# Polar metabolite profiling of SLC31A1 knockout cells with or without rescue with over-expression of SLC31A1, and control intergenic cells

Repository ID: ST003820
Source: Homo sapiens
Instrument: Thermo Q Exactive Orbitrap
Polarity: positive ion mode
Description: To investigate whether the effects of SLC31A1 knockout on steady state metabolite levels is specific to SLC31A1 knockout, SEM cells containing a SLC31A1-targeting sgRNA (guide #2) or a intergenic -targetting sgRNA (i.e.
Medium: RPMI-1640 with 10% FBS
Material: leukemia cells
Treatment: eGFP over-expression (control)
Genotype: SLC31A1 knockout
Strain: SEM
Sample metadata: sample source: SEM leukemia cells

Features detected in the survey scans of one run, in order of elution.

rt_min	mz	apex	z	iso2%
6.45	142.069	2.4e6	-	-
6.45	228.098	9.4e5	-	-
6.45	218.102	4.9e5	-	-
6.48	196.108	3.5e5	-	-
6.48	128.107	3.1e5	-	-
6.51	72.044	2.7e6	1	-
6.51	170.118	8.2e5	-	-
6.51	218.175	7.1e5	-	-
6.51	222.097	3.9e5	-	-
6.51	174.033	3.5e5	-	-
6.51	138.076	3.2e5	-	-
6.51	91.052	2.6e5	-	-
6.51	328.187	2.4e5	-	-
6.51	197.056	2.4e5	-	-
6.53	150.112	1.2e6	-	-
6.53	90.058	3.2e5	-	-
6.58	182.092	1.3e6	-	-
6.58	95.060	1.1e6	-	-
6.58	214.119	7.7e5	-	-
6.58	137.071	4.7e5	-	-
6.58	289.120	3.0e5	-	-
6.61	159.069	7.8e5	-	-
6.61	195.088	5.1e5	-	-
6.61	185.073	3.9e5	-	-
6.61	159.085	3.8e5	-	-
6.61	141.073	3.2e5	-	-
6.61	230.103	2.8e5	-	-
6.64	160.074	9.6e5	-	-
6.64	119.081	8.1e5	-	-
6.64	142.063	7.5e5	-	-
6.64	263.050	6.3e5	-	-
6.64	164.082	6.2e5	-	-
6.64	150.066	2.4e5	-	-
6.66	186.160	9.9e5	-	-
6.66	159.083	7.5e5	-	-
6.66	141.072	7.2e5	-	-
6.66	182.067	5.6e5	-	-
6.66	237.054	3.5e5	-	-
6.66	141.058	2.4e5	-	-
6.66	264.130	2.4e5	-	-
6.72	102.091	4.0e5	-	-
6.72	166.107	3.2e5	-	-
6.72	456.918	2.5e5	-	-
6.74	158.154	1.9e6	1	-
6.74	184.072	1.1e6	-	-
6.74	204.134	5.6e5	-	-
6.77	136.062	2.4e6	-	-
6.77	185.092	1.5e6	1	-
6.77	440.944	1.3e6	1	11
6.77	205.104	1.1e6	-	-
6.77	145.072	6.6e5	-	-
6.77	133.072	4.7e5	-	-
6.77	147.168	2.8e5	-	-
6.77	128.953	2.8e5	-	-
6.77	286.104	2.3e5	-	-
6.80	85.076	6.9e5	-	-
6.82	152.057	1.5e6	-	-
6.82	166.097	7.2e5	-	-
6.82	243.060	5.1e5	-	-
6.82	166.123	4.4e5	-	-
6.85	181.028	3.0e5	-	-
6.85	174.039	2.5e5	-	-
6.88	168.077	5.5e5	-	-
6.88	257.097	4.8e5	-	-
6.88	132.095	3.9e5	-	-
6.88	284.197	3.2e5	-	-
6.88	286.661	2.4e5	-	-
6.88	101.107	2.3e5	-	-
6.90	165.051	2.8e6	1	13
6.90	198.087	1.5e6	1	-
6.90	335.106	7.5e5	-	-
6.90	601.335	6.7e5	1	-
6.90	177.088	4.8e5	-	-
6.90	199.001	4.3e5	-	-
6.90	206.077	4.2e5	-	-
6.90	117.066	3.8e5	-	-
6.90	245.150	2.3e5	-	-
6.93	204.044	2.1e6	-	-
6.93	229.155	6.0e5	-	-
6.93	257.053	5.4e5	-	-
6.93	261.121	5.0e5	-	-
6.93	142.134	4.7e5	-	-
6.93	366.076	4.5e5	-	-
6.93	413.142	3.4e5	-	-
6.93	166.072	3.2e5	-	-
6.93	89.107	2.7e5	-	-
6.96	164.092	1.7e6	-	-
6.96	207.047	2.9e5	-	-
6.96	237.087	2.7e5	-	-
6.98	653.104	1.2e6	1	-
6.98	230.113	1.1e6	-	-
6.98	458.125	1.1e6	-	-
6.98	371.193	9.6e5	-	-
6.98	253.129	8.7e5	-	-
6.98	227.102	6.5e5	-	-
6.98	267.109	5.9e5	-	-
6.98	186.087	5.4e5	-	-
6.98	181.061	5.0e5	-	-
6.98	267.098	4.5e5	-	-
6.98	212.103	4.5e5	-	-
6.98	433.139	4.4e5	-	-
6.98	242.113	3.9e5	-	-
6.98	268.091	3.5e5	-	-
6.98	202.071	3.4e5	-	-
6.98	430.002	3.3e5	-	-
6.98	233.113	3.0e5	-	-
6.98	280.139	2.5e5	-	-
7.01	201.087	3.1e6	1	-
7.01	130.086	2.9e6	1	-
7.01	227.064	2.6e6	-	-
7.01	144.065	2.2e6	-	-
7.01	153.066	2.1e6	-	-
7.01	234.077	2.0e6	-	-
7.01	228.098	2.0e6	-	-
7.01	185.056	1.8e6	-	-
7.01	280.090	1.8e6	-	-
7.01	209.067	1.8e6	-	-
7.01	215.066	1.7e6	-	-
7.01	258.108	1.7e6	-	-
7.01	559.999	1.6e6	-	-
7.01	231.098	1.5e6	-	-
7.01	169.061	1.5e6	-	-
7.01	135.055	1.5e6	-	-
7.01	245.077	1.5e6	-	-
7.01	172.060	1.4e6	-	-
7.01	148.050	1.3e6	-	-
7.01	229.082	1.2e6	-	-
7.01	176.038	1.2e6	-	-
7.01	119.016	1.1e6	-	-
7.01	154.050	9.6e5	-	-
7.01	129.102	9.6e5	-	-
7.01	196.072	9.5e5	-	-
7.01	172.108	8.6e5	-	-
7.01	107.060	8.5e5	-	-
7.01	213.087	8.5e5	-	-
7.01	208.064	8.4e5	-	-
7.01	165.027	8.1e5	-	-
7.01	410.969	7.9e5	-	-
7.01	192.087	7.5e5	-	-
7.01	138.055	7.3e5	-	-
7.01	183.077	7.3e5	-	-
7.01	776.968	7.2e5	-	-
7.01	256.093	6.4e5	-	-
7.01	226.082	6.2e5	-	-
7.01	214.082	6.2e5	-	-
7.01	156.077	6.1e5	-	-
7.01	284.113	6.1e5	-	-
7.01	561.995	5.8e5	-	-
7.01	230.066	5.8e5	-	-
7.01	180.077	5.5e5	-	-
7.01	303.082	5.2e5	-	-
7.01	257.077	5.1e5	-	-
7.01	388.987	4.9e5	-	-
7.01	160.097	4.9e5	-	-
7.01	265.093	4.8e5	-	-
7.01	341.182	4.7e5	-	-
7.01	149.076	4.6e5	-	-
7.01	367.198	4.6e5	-	-
7.01	170.081	4.5e5	-	-
7.01	215.103	4.5e5	-	-
7.01	259.092	4.5e5	-	-
7.01	186.040	4.4e5	-	-
7.01	243.097	4.4e5	-	-
7.01	250.051	4.2e5	-	-
7.01	240.098	4.2e5	-	-
7.01	186.076	4.0e5	-	-
7.01	245.994	4.0e5	-	-
7.01	301.049	3.9e5	-	-
7.01	231.061	3.8e5	-	-
7.01	327.166	3.8e5	-	-
7.01	806.941	3.7e5	-	-
7.01	336.065	3.7e5	-	-
7.01	184.060	3.7e5	-	-
7.01	174.076	3.5e5	-	-
7.01	488.006	3.5e5	-	-
7.01	146.081	3.4e5	-	-
7.01	107.024	3.3e5	-	-
7.01	126.055	3.3e5	-	-
7.01	186.124	3.3e5	-	-
7.01	162.112	3.2e5	-	-
7.01	273.072	3.2e5	-	-
7.01	238.082	3.1e5	-	-
7.01	293.023	3.1e5	-	-
7.01	202.119	3.1e5	-	-
7.01	275.087	3.0e5	-	-
7.01	365.998	2.9e5	-	-
7.01	370.016	2.8e5	-	-
7.01	352.060	2.7e5	-	-
7.01	178.061	2.7e5	-	-
7.01	149.071	2.7e5	-	-
7.01	195.077	2.6e5	-	-
7.01	208.071	2.6e5	-	-
7.01	270.109	2.6e5	-	-
7.01	194.092	2.6e5	-	-
7.01	194.102	2.6e5	-	-
7.01	254.113	2.5e5	-	-
7.01	200.055	2.5e5	-	-
7.01	288.119	2.5e5	-	-
7.01	245.113	2.5e5	-	-
7.01	289.103	2.4e5	-	-
